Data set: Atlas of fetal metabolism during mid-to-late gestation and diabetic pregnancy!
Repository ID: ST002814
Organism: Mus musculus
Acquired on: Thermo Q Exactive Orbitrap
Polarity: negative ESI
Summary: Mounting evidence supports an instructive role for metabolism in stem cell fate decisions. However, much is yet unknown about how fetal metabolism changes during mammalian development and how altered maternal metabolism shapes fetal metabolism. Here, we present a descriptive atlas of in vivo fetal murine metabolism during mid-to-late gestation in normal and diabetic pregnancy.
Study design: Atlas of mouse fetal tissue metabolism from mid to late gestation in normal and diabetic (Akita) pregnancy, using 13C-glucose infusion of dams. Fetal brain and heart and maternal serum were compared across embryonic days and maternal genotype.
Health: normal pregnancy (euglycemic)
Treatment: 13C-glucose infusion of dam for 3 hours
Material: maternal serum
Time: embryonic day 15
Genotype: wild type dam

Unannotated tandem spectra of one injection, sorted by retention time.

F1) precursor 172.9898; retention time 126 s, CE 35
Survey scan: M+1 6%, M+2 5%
msms = {93.033: 1000, 172.990: 657, 79.956: 151, 94.036: 40}

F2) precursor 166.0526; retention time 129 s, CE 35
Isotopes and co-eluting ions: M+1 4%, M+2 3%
msms = {81.951: 1000, 125.095: 340, 153.004: 276, 81.959: 157, 71.012: 83, 92.049: 77}

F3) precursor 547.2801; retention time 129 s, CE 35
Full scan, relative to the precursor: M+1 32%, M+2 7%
msms = {485.280: 1000, 53.921: 47}

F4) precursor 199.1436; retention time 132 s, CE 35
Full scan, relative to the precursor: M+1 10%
msms = {181.133: 1000, 119.049: 233, 128.995: 71, 182.137: 47}

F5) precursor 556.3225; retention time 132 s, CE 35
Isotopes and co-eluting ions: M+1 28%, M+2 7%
msms = {255.232: 1000, 152.994: 701, 78.957: 363, 124.999: 227, 180.018: 87, 409.234: 73, 96.968: 57, 179.010: 44, 111.955: 43, 163.015: 42}

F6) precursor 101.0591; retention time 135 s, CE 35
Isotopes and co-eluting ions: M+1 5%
msms = {101.059: 1000, 56.994: 158, 60.992: 82, 73.028: 14}

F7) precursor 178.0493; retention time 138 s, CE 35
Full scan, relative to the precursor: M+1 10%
msms = {148.999: 1000, 134.059: 547, 178.049: 245, 78.957: 174}

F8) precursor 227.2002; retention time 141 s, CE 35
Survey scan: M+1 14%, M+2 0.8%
msms = {227.200: 1000, 209.165: 18}

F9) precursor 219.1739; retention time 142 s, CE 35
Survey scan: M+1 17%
msms = {219.174: 1000, 219.086: 13, 219.130: 12, 219.208: 12, 219.249: 9}

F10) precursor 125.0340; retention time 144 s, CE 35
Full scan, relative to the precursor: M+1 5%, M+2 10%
msms = {125.034: 1000, 81.033: 61, 69.033: 32, 67.017: 26, 52.978: 26, 50.968: 24}

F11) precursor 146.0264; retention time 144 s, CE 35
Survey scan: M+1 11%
msms = {87.044: 1000, 87.007: 825, 120.043: 544, 85.028: 503, 130.014: 343, 57.033: 320}

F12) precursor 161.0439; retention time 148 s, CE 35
msms = {120.044: 1000, 62.962: 359, 78.957: 315, 133.004: 299, 96.964: 285, 92.049: 256, 67.887: 109, 117.119: 105}
